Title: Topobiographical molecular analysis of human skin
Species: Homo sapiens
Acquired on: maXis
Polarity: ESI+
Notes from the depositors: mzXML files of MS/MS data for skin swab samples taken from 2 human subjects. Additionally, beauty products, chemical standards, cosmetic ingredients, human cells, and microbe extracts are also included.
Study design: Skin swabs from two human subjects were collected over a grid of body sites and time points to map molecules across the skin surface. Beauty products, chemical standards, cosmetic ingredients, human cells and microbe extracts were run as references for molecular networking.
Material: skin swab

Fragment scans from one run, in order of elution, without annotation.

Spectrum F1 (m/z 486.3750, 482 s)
405.354 (100), 466.402 (68)

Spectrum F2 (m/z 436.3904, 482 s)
133.085 (10), 151.096 (2), 177.111 (8), 178.119 (1), 195.122 (29), 196.124 (4), 225.257 (3), 269.280 (2), 313.311 (4), 314.310 (1), 331.318 (1), 357.335 (1), 419.373 (100), 420.375 (23), 421.375 (5)

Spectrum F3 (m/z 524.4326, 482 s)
95.085 (4), 109.076 (5), 127.076 (4), 129.056 (4), 133.084 (13), 167.103 (8), 175.108 (5), 177.112 (25), 179.100 (5), 195.131 (8), 211.141 (4), 213.113 (5), 221.133 (9), 229.146 (4), 239.146 (5), 257.240 (4), 272.155 (7), 283.176 (14), 283.267 (5), 284.179 (11), 285.273 (5), 295.224 (5), 304.294 (5), 304.839 (5), 313.270 (8), 313.307 (8), 315.317 (5), 357.332 (6), 358.336 (6), 395.203 (5), 507.374 (9), 507.421 (100), 508.425 (21), 509.521 (5), 521.349 (5), 522.414 (5)

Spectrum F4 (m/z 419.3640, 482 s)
107.071 (4), 111.119 (6), 113.130 (9), 117.090 (4), 123.021 (5), 127.146 (8), 133.086 (53), 134.087 (9), 139.015 (8), 141.163 (9), 143.085 (5), 149.021 (5), 151.095 (10), 152.100 (5), 169.198 (7), 171.138 (11), 177.111 (25), 178.114 (5), 188.018 (4), 195.122 (100), 196.126 (10), 197.094 (5), 197.131 (4), 213.168 (5), 225.254 (15), 226.256 (8), 233.151 (5), 255.279 (6), 291.102 (5), 313.310 (4), 332.309 (5), 357.340 (5), 399.318 (6), 405.354 (9), 417.178 (5), 417.334 (5)

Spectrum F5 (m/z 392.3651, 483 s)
89.060 (1), 97.100 (2), 107.070 (2), 111.115 (2), 113.131 (1), 123.118 (1), 125.131 (1), 127.146 (2), 128.061 (1), 133.085 (28), 134.091 (3), 139.147 (2), 141.162 (4), 142.163 (2), 145.099 (1), 151.096 (98), 152.100 (5), 155.180 (2), 157.099 (1), 169.193 (1), 183.205 (1), 225.257 (4), 226.260 (1), 251.045 (2), 253.194 (1), 269.283 (2), 270.285 (1), 313.309 (9), 314.311 (2), 375.346 (100), 376.349 (24), 377.349 (6), 378.357 (1)

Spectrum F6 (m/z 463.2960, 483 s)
105.032 (15), 106.033 (3), 111.043 (2), 119.086 (2), 123.042 (7), 123.120 (2), 129.054 (6), 130.054 (2), 133.085 (2), 139.148 (2), 152.105 (2), 153.124 (2), 173.048 (2), 177.090 (100), 178.093 (15), 183.170 (2), 190.107 (2), 195.098 (2), 227.188 (2), 239.139 (2), 241.992 (2), 269.210 (3), 277.178 (4), 288.239 (2), 299.073 (2), 311.290 (2), 319.227 (2), 341.266 (12), 342.269 (5), 409.347 (3), 415.359 (4), 419.369 (5), 424.369 (2), 425.338 (2), 443.310 (2), 461.313 (2)

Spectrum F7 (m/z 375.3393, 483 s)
89.063 (5), 107.071 (8), 111.115 (8), 113.135 (4), 114.138 (4), 121.101 (4), 125.143 (4), 127.148 (8), 133.085 (36), 134.088 (4), 135.088 (4), 141.164 (7), 149.029 (5), 150.033 (4), 151.095 (100), 151.148 (5), 152.098 (7), 153.100 (4), 155.179 (10), 157.978 (6), 169.119 (4), 169.195 (8), 183.210 (8), 201.159 (4), 225.255 (10), 229.161 (4), 231.140 (4), 257.228 (4), 270.264 (5), 274.250 (4), 313.310 (9), 337.100 (8), 369.196 (4)

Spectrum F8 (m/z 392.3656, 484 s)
107.068 (2), 127.147 (2), 133.086 (23), 141.163 (2), 151.096 (100), 152.099 (6), 155.177 (2), 169.194 (1), 225.256 (3), 269.280 (2), 313.309 (4), 375.346 (68), 376.349 (19), 377.349 (3)

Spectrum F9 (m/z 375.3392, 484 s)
97.101 (5), 107.070 (12), 108.075 (7), 111.116 (6), 112.122 (5), 113.130 (10), 123.118 (5), 125.134 (6), 127.146 (5), 133.085 (66), 133.999 (6), 143.085 (7), 149.979 (5), 151.095 (100), 152.103 (10), 153.099 (8), 154.965 (6), 155.178 (6), 158.973 (6), 159.965 (5), 168.094 (5), 183.208 (11), 196.121 (6), 199.005 (6), 233.148 (6), 237.151 (5), 238.982 (6), 239.247 (6), 253.118 (7), 275.196 (8), 279.075 (6), 306.688 (6), 333.201 (5), 337.111 (6), 343.746 (7), 373.207 (6)

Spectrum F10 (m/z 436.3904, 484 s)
107.072 (2), 109.007 (2), 109.064 (2), 113.133 (2), 117.090 (2), 125.134 (2), 127.148 (2), 133.085 (14), 155.044 (2), 175.142 (2), 177.110 (8), 178.114 (2), 183.946 (2), 195.122 (19), 196.128 (8), 197.128 (2), 207.139 (2), 214.165 (2), 225.258 (6), 226.263 (2), 227.242 (2), 231.141 (2), 245.138 (2), 269.288 (3), 324.285 (2), 357.342 (2), 373.337 (2), 375.345 (2), 384.424 (2), 393.332 (2), 401.344 (3), 419.373 (100), 420.375 (34), 420.500 (2), 421.379 (5), 422.388 (2)

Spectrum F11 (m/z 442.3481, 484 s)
111.114 (40), 116.061 (47), 119.086 (45), 125.060 (49), 131.088 (51), 143.063 (40), 144.092 (47), 150.094 (43), 153.091 (47), 159.083 (47), 167.111 (40), 175.147 (51), 180.097 (49), 197.097 (49), 207.104 (45), 211.147 (45), 239.176 (45), 247.234 (43), 267.165 (43), 267.266 (47), 271.003 (43), 275.268 (43), 283.162 (43), 307.302 (47), 315.232 (43), 366.181 (43), 379.331 (49), 409.298 (53), 409.348 (45), 421.409 (51), 423.327 (47), 425.326 (43), 425.377 (72), 426.383 (47), 439.349 (47), 440.357 (100)

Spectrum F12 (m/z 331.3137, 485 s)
97.101 (4), 105.033 (10), 107.070 (49), 108.073 (5), 109.077 (4), 111.112 (5), 113.133 (3), 127.152 (4), 133.092 (4), 141.169 (4), 149.059 (100), 150.062 (13), 151.096 (4), 155.178 (4), 163.077 (5), 163.156 (5), 169.194 (5), 173.143 (4), 183.210 (4), 225.256 (10), 248.007 (4), 249.154 (4), 269.216 (4), 281.196 (3), 291.204 (4), 295.185 (4), 295.224 (4), 308.736 (4), 322.060 (5)

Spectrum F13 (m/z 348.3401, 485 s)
89.060 (7), 107.069 (100), 108.071 (9), 111.117 (10), 127.147 (12), 128.150 (5), 141.162 (10), 153.161 (5), 155.179 (12), 169.196 (9), 175.113 (5), 183.204 (5), 211.170 (6), 225.259 (4), 226.272 (4), 234.093 (5), 235.174 (7), 253.247 (5), 308.676 (5), 315.303 (5), 324.205 (6), 331.159 (4), 331.321 (66), 332.271 (4), 332.323 (22), 333.296 (6), 346.339 (6), 346.727 (6)

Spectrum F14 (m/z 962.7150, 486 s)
115.111 (18), 127.101 (22), 173.154 (67), 177.094 (20), 191.158 (18), 194.984 (19), 221.154 (26), 231.193 (100), 249.209 (22), 251.185 (21), 274.174 (24), 283.268 (21), 285.142 (18), 291.219 (21), 309.272 (24), 313.234 (18), 341.261 (23), 347.270 (53), 459.326 (26), 460.327 (19), 477.345 (18), 487.283 (19), 500.395 (24), 502.388 (20), 505.350 (83), 523.361 (26), 531.373 (18), 573.292 (28), 683.386 (23), 742.497 (25), 896.606 (19), 942.603 (25), 943.569 (20), 945.720 (39), 946.700 (31), 960.628 (28)

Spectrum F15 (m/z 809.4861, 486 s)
111.043 (83), 117.066 (45), 129.053 (40), 135.122 (38), 139.115 (43), 177.097 (38), 207.119 (42), 221.142 (48), 225.044 (42), 241.111 (40), 273.806 (40), 281.191 (42), 283.262 (82), 295.187 (48), 311.301 (40), 342.270 (62), 353.300 (42), 365.130 (63), 406.933 (42), 407.189 (40), 429.253 (100), 460.323 (40), 463.342 (77), 469.165 (40), 469.242 (88), 470.294 (40), 475.816 (40), 509.317 (58), 537.307 (88), 577.381 (47), 645.374 (42), 683.355 (67), 724.425 (47), 789.528 (47), 805.545 (42), 807.516 (52)

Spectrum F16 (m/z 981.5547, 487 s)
101.090 (37), 123.120 (48), 193.126 (40), 225.164 (38), 229.161 (40), 243.081 (35), 251.167 (40), 255.163 (35), 257.052 (37), 273.173 (60), 282.142 (35), 283.266 (100), 303.151 (42), 309.277 (54), 311.290 (49), 369.276 (35), 415.232 (38), 441.216 (57), 442.224 (37), 459.319 (48), 479.357 (37), 495.253 (51), 499.369 (78), 500.409 (42), 505.340 (55), 637.462 (38), 641.319 (57), 696.363 (38), 709.418 (51), 763.458 (77), 841.436 (48), 909.512 (48), 944.669 (37), 977.615 (58), 979.311 (37), 979.698 (82)

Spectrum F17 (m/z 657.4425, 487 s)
91.054 (6), 109.101 (5), 125.095 (6), 129.091 (6), 133.087 (5), 139.073 (12), 157.085 (6), 171.103 (6), 213.110 (55), 214.113 (6), 227.127 (43), 228.132 (12), 231.122 (5), 245.134 (8), 246.138 (4), 283.264 (5), 311.287 (4), 313.272 (9), 365.192 (5), 383.206 (92), 384.207 (25), 385.212 (7), 401.215 (100), 402.218 (30), 403.220 (8), 441.323 (5), 467.369 (7), 469.350 (25), 470.355 (7), 483.367 (36), 484.370 (16), 507.399 (6), 639.446 (55), 640.448 (36), 641.455 (12), 654.500 (5)

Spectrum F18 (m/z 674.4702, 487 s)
97.102 (9), 109.100 (6), 125.095 (22), 157.083 (9), 171.102 (7), 213.111 (44), 214.115 (9), 227.127 (51), 228.130 (12), 262.229 (6), 283.185 (6), 283.264 (9), 337.103 (9), 365.131 (16), 383.205 (100), 383.259 (7), 384.208 (19), 399.207 (6), 401.216 (97), 402.219 (18), 403.235 (7), 469.352 (24), 470.350 (7), 483.366 (38), 484.372 (20), 486.268 (6), 639.444 (65), 640.446 (35), 641.458 (8), 656.457 (6), 657.457 (16), 658.455 (7), 671.377 (34), 671.468 (7), 672.378 (19), 674.475 (25)

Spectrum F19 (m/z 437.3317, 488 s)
95.087 (39), 105.071 (39), 109.097 (34), 121.063 (37), 121.100 (37), 123.116 (36), 133.100 (93), 144.095 (68), 145.101 (36), 151.145 (42), 156.101 (39), 165.013 (39), 175.143 (39), 186.106 (39), 187.149 (44), 191.185 (69), 197.129 (47), 201.127 (41), 201.173 (37), 213.124 (41), 213.148 (36), 215.181 (39), 229.185 (41), 239.158 (42), 240.142 (37), 281.186 (68), 283.273 (54), 305.182 (41), 340.290 (49), 375.291 (37), 391.337 (56), 399.252 (39), 419.373 (100), 420.214 (41), 423.348 (42), 435.192 (37)

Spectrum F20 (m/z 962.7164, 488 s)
108.087 (35), 113.063 (34), 115.110 (34), 154.078 (34), 165.135 (40), 173.152 (100), 177.091 (34), 177.147 (34), 179.111 (34), 193.123 (34), 200.863 (32), 209.132 (34), 218.093 (31), 224.136 (35), 256.230 (34), 283.259 (52), 284.263 (32), 289.236 (57), 303.230 (38), 405.319 (48), 418.187 (32), 438.346 (37), 441.302 (46), 474.290 (32), 485.281 (49), 493.335 (37), 503.378 (34), 505.286 (32), 525.381 (37), 561.254 (32), 620.377 (35), 623.426 (32), 634.465 (32), 924.459 (35), 945.698 (58), 959.593 (32)

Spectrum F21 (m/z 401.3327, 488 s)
93.069 (16), 95.087 (14), 96.090 (13), 105.046 (13), 105.071 (36), 108.084 (15), 131.085 (23), 133.102 (15), 134.114 (15), 135.113 (14), 147.120 (15), 157.101 (42), 160.088 (14), 163.113 (15), 211.149 (17), 221.228 (15), 227.158 (13), 229.178 (28), 230.185 (18), 233.215 (14), 247.162 (21), 271.216 (16), 275.199 (15), 291.265 (100), 292.270 (16), 349.390 (14), 355.335 (16), 365.315 (38), 366.324 (19), 383.320 (30), 384.317 (14), 385.317 (14), 392.311 (13), 398.292 (13), 399.251 (27), 399.306 (35)

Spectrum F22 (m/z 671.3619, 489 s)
105.030 (31), 141.091 (26), 141.113 (30), 149.097 (27), 159.186 (26), 161.101 (28), 177.091 (42), 190.153 (28), 211.060 (27), 213.104 (26), 223.128 (29), 227.124 (47), 239.124 (30), 251.154 (50), 262.184 (26), 283.259 (36), 289.185 (29), 312.277 (27), 328.248 (26), 333.198 (28), 345.141 (48), 353.206 (30), 361.210 (28), 361.845 (28), 377.192 (48), 379.212 (26), 383.209 (100), 401.214 (68), 469.339 (31), 483.366 (38), 507.262 (27), 637.473 (29), 639.443 (60), 667.942 (34), 668.435 (41), 669.512 (39)

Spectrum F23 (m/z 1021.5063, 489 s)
105.034 (9), 177.091 (13), 183.099 (7), 201.112 (5), 255.160 (8), 305.075 (4), 359.123 (4), 399.179 (3), 401.214 (5), 423.200 (7), 441.208 (3), 456.275 (4), 477.238 (6), 545.227 (9), 546.227 (5), 577.311 (4), 599.279 (3), 600.289 (3), 641.314 (4), 645.333 (4), 683.337 (3), 727.331 (4), 777.413 (3), 778.408 (8), 779.406 (5), 799.385 (32), 800.389 (21), 801.384 (9), 817.395 (21), 818.397 (12), 819.404 (5), 881.381 (4), 999.541 (6), 1000.552 (5), 1018.590 (5), 1021.522 (100)

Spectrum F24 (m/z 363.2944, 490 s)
105.028 (14), 106.035 (34), 131.085 (18), 133.064 (16), 149.029 (16), 151.109 (18), 152.967 (17), 163.072 (37), 164.078 (100), 168.097 (14), 222.116 (16), 223.143 (15), 229.191 (16), 230.161 (16), 233.109 (17), 243.099 (56), 305.158 (16), 316.992 (16), 321.244 (16), 338.334 (16), 349.305 (14)

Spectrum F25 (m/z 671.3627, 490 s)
95.085 (11), 106.037 (9), 113.101 (9), 114.095 (7), 121.101 (8), 127.074 (8), 135.115 (8), 145.099 (7), 161.128 (8), 177.090 (16), 183.099 (8), 183.173 (7), 191.141 (7), 193.131 (9), 193.164 (7), 213.110 (7), 213.159 (7), 226.197 (7), 227.128 (11), 238.178 (8), 245.141 (13), 269.027 (9), 299.176 (7), 309.277 (10), 327.262 (14), 365.141 (10), 378.201 (8), 395.203 (15), 414.758 (8), 597.355 (8), 621.903 (8), 652.518 (8), 668.333 (9), 669.466 (10), 669.522 (15), 671.371 (100)

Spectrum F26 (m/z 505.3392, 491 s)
96.993 (15), 105.069 (17), 112.098 (21), 121.106 (17), 135.120 (21), 141.113 (100), 142.090 (17), 142.123 (17), 145.120 (17), 185.110 (15), 193.119 (15), 199.134 (21), 205.086 (15), 206.990 (22), 208.104 (15), 223.098 (17), 227.128 (17), 233.145 (18), 249.160 (21), 251.189 (17), 268.134 (22), 309.278 (25), 337.088 (17), 367.315 (16), 375.310 (16), 426.218 (19), 449.792 (15), 463.403 (29), 465.057 (17), 467.355 (27), 469.385 (38), 489.412 (29), 491.284 (27), 491.318 (16), 502.311 (20), 503.341 (30)

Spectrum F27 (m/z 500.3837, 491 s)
99.044 (6), 105.031 (6), 112.086 (6), 117.070 (5), 119.084 (8), 123.116 (7), 131.088 (6), 139.072 (7), 139.110 (7), 141.113 (10), 145.120 (5), 149.095 (15), 164.951 (6), 167.104 (10), 177.088 (9), 179.103 (6), 181.125 (6), 191.105 (16), 197.113 (6), 207.173 (6), 209.117 (24), 227.131 (12), 229.144 (11), 241.108 (7), 273.171 (6), 384.182 (6), 450.382 (6), 463.801 (6), 465.356 (100), 466.361 (43), 467.357 (20), 468.368 (12), 483.367 (11), 497.380 (7), 497.395 (7), 498.389 (7)

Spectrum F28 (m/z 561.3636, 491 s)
119.086 (36), 135.115 (49), 157.126 (49), 159.118 (31), 167.106 (36), 175.129 (33), 177.105 (43), 195.117 (34), 211.210 (39), 217.169 (31), 227.197 (33), 235.092 (48), 266.152 (36), 266.200 (38), 302.141 (34), 302.690 (43), 308.295 (31), 323.096 (31), 339.304 (38), 378.363 (38), 411.360 (34), 446.727 (39), 506.348 (36), 523.389 (49), 523.429 (48), 524.417 (26), 529.445 (34), 536.320 (33), 544.506 (31), 545.419 (48), 547.394 (31), 558.427 (57), 559.381 (98), 559.420 (100)

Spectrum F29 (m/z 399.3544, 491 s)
95.082 (15), 105.070 (10), 117.069 (8), 118.076 (13), 121.101 (11), 123.117 (7), 129.074 (8), 130.081 (7), 131.088 (14), 135.115 (11), 138.134 (8), 147.113 (10), 159.118 (11), 161.134 (10), 162.134 (11), 177.123 (9), 187.146 (27), 191.145 (13), 199.148 (24), 217.155 (12), 219.213 (10), 233.186 (8), 233.231 (11), 239.242 (7), 241.193 (9), 245.192 (8), 257.225 (7), 273.224 (21), 273.252 (7), 347.337 (10), 381.346 (100), 382.353 (48), 383.353 (10), 396.372 (8), 397.344 (19), 399.360 (88)

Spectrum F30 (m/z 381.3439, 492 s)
95.083 (16), 105.070 (32), 107.084 (20), 109.100 (17), 111.118 (30), 123.117 (16), 129.068 (18), 131.085 (18), 133.100 (56), 141.163 (30), 142.078 (11), 142.167 (15), 143.082 (16), 145.100 (100), 146.103 (22), 147.116 (31), 149.133 (12), 157.102 (16), 159.116 (86), 161.133 (12), 173.131 (35), 199.147 (15), 201.164 (20), 213.160 (20), 215.179 (15), 223.145 (15), 227.178 (31), 233.227 (13), 241.195 (28), 255.208 (49), 261.257 (19), 273.254 (15), 275.271 (20), 297.255 (14), 301.289 (14), 379.318 (12)

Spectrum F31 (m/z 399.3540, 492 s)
94.072 (8), 109.099 (16), 120.049 (8), 131.086 (21), 133.098 (20), 144.096 (8), 145.100 (14), 147.114 (20), 149.135 (13), 157.095 (8), 159.113 (21), 161.151 (11), 175.139 (8), 177.128 (21), 178.127 (10), 199.149 (10), 213.165 (9), 217.163 (8), 219.172 (8), 219.207 (12), 233.223 (9), 251.129 (16), 253.250 (9), 254.204 (9), 255.207 (21), 263.237 (10), 273.230 (9), 285.256 (13), 299.270 (8), 323.285 (11), 339.308 (11), 356.194 (9), 379.337 (10), 381.349 (100), 382.351 (18), 397.343 (17)

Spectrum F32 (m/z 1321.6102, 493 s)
123.048 (9), 177.090 (100), 178.095 (16), 179.092 (9), 183.097 (13), 241.129 (10), 255.152 (26), 273.173 (18), 283.141 (11), 297.980 (11), 347.190 (12), 377.196 (53), 378.199 (25), 401.214 (13), 401.895 (11), 412.050 (9), 545.227 (15), 569.257 (9), 577.291 (12), 599.274 (13), 745.337 (18), 746.351 (17), 778.429 (10), 799.390 (36), 824.408 (10), 945.433 (16), 946.446 (22), 999.485 (14), 1001.484 (10), 1145.558 (10), 1199.586 (18), 1200.614 (14), 1316.665 (13), 1317.681 (49), 1318.684 (59), 1319.685 (36)

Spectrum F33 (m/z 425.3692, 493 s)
95.085 (3), 105.071 (4), 107.086 (6), 109.100 (4), 119.085 (3), 121.100 (4), 137.127 (4), 147.114 (3), 163.147 (4), 189.164 (6), 191.177 (6), 193.156 (3), 201.161 (3), 205.194 (9), 206.199 (5), 207.172 (8), 217.193 (10), 219.209 (3), 221.188 (3), 229.191 (4), 231.208 (8), 233.186 (6), 241.191 (3), 245.225 (8), 259.237 (3), 269.226 (3), 273.255 (4), 283.240 (3), 361.205 (4), 385.283 (100), 386.284 (25), 395.229 (3), 403.293 (9), 407.366 (23), 408.366 (7), 410.341 (3)

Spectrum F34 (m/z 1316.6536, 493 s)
105.033 (17), 107.088 (12), 123.043 (11), 177.089 (80), 178.096 (16), 183.100 (8), 201.110 (28), 222.134 (9), 231.124 (12), 294.146 (11), 313.177 (9), 377.193 (100), 378.190 (30), 379.189 (9), 384.214 (9), 401.217 (32), 455.271 (10), 488.814 (9), 535.362 (8), 577.296 (10), 578.296 (11), 599.285 (11), 712.390 (8), 745.338 (14), 784.431 (8), 791.429 (8), 799.378 (12), 891.339 (9), 897.451 (8), 945.449 (10), 999.493 (14), 1000.478 (9), 1003.574 (8), 1112.573 (10), 1283.221 (9), 1314.007 (10)

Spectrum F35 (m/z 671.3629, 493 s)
91.054 (30), 105.050 (36), 125.022 (30), 125.094 (31), 126.101 (40), 127.060 (31), 135.111 (31), 138.965 (30), 141.115 (30), 163.146 (35), 177.089 (73), 189.167 (31), 193.106 (34), 207.110 (30), 221.136 (31), 227.126 (100), 267.207 (30), 297.096 (32), 310.131 (38), 327.323 (32), 350.246 (36), 359.221 (44), 395.198 (45), 397.222 (39), 413.217 (62), 455.379 (31), 483.364 (87), 484.364 (35), 509.376 (44), 637.467 (36), 651.443 (77), 652.449 (74), 653.461 (95), 654.467 (35), 661.427 (32), 669.458 (71)

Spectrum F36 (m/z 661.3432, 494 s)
142.938 (26), 161.103 (8), 195.064 (8), 207.133 (8), 221.073 (11), 239.086 (25), 243.122 (10), 264.245 (9), 265.101 (31), 277.245 (10), 283.109 (10), 287.139 (13), 301.138 (9), 309.275 (14), 333.298 (10), 341.347 (8), 361.266 (20), 362.271 (8), 421.379 (9), 439.354 (8), 439.388 (11), 469.364 (11), 498.350 (8), 537.365 (11), 541.407 (100), 542.409 (42), 544.421 (10), 557.403 (11), 573.307 (9), 581.402 (13), 581.459 (9), 582.494 (19), 583.400 (10), 659.457 (22), 659.535 (11), 659.600 (8)

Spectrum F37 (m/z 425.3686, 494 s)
95.084 (5), 105.067 (5), 107.087 (4), 109.101 (8), 119.085 (6), 121.099 (4), 123.117 (3), 131.084 (4), 135.115 (5), 149.130 (8), 189.164 (5), 191.179 (7), 203.180 (4), 205.195 (10), 206.197 (3), 207.172 (4), 215.177 (4), 217.192 (5), 229.190 (6), 231.208 (8), 245.122 (4), 245.224 (13), 247.206 (4), 259.238 (3), 271.237 (6), 297.257 (5), 341.201 (5), 359.210 (5), 361.205 (3), 377.217 (3), 385.283 (100), 386.285 (29), 395.229 (5), 407.366 (11), 408.373 (3), 423.320 (8)

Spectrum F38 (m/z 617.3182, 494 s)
97.100 (34), 101.062 (39), 133.087 (50), 142.938 (62), 161.143 (32), 167.106 (35), 177.107 (61), 195.117 (34), 199.126 (39), 208.136 (35), 227.196 (53), 254.254 (42), 265.167 (38), 274.174 (41), 301.301 (35), 309.270 (49), 327.201 (34), 331.197 (38), 399.817 (34), 421.242 (34), 443.276 (34), 458.788 (35), 463.262 (35), 481.304 (34), 483.783 (35), 493.422 (34), 497.382 (100), 498.379 (49), 537.435 (53), 538.447 (65), 570.026 (34), 572.430 (36), 606.934 (84), 607.441 (46), 614.458 (39), 615.456 (95)

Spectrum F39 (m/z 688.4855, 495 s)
95.084 (2), 97.101 (7), 107.084 (7), 111.078 (3), 125.096 (24), 153.091 (3), 171.101 (10), 189.113 (5), 227.127 (100), 228.131 (11), 229.132 (2), 233.175 (3), 245.138 (8), 397.220 (97), 398.225 (31), 399.229 (5), 413.219 (5), 415.233 (100), 416.235 (21), 417.236 (6), 481.350 (2), 483.367 (64), 484.373 (19), 485.375 (4), 486.362 (3), 560.404 (3), 651.455 (6), 653.463 (69), 654.464 (28), 655.468 (12), 656.466 (3), 671.473 (7), 672.484 (4), 673.485 (3), 685.393 (3), 686.480 (3)

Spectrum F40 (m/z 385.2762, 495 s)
91.050 (36), 101.060 (32), 127.078 (65), 132.089 (30), 137.131 (33), 141.160 (30), 153.019 (28), 168.987 (32), 175.147 (29), 189.113 (32), 189.165 (30), 209.181 (35), 218.202 (30), 237.078 (43), 245.124 (100), 246.137 (33), 251.195 (28), 263.037 (23), 277.211 (30), 319.066 (19), 343.150 (29), 346.228 (28), 347.333 (28), 351.330 (22), 367.346 (29), 368.387 (30), 382.362 (33), 382.793 (30), 383.166 (30), 383.322 (29)
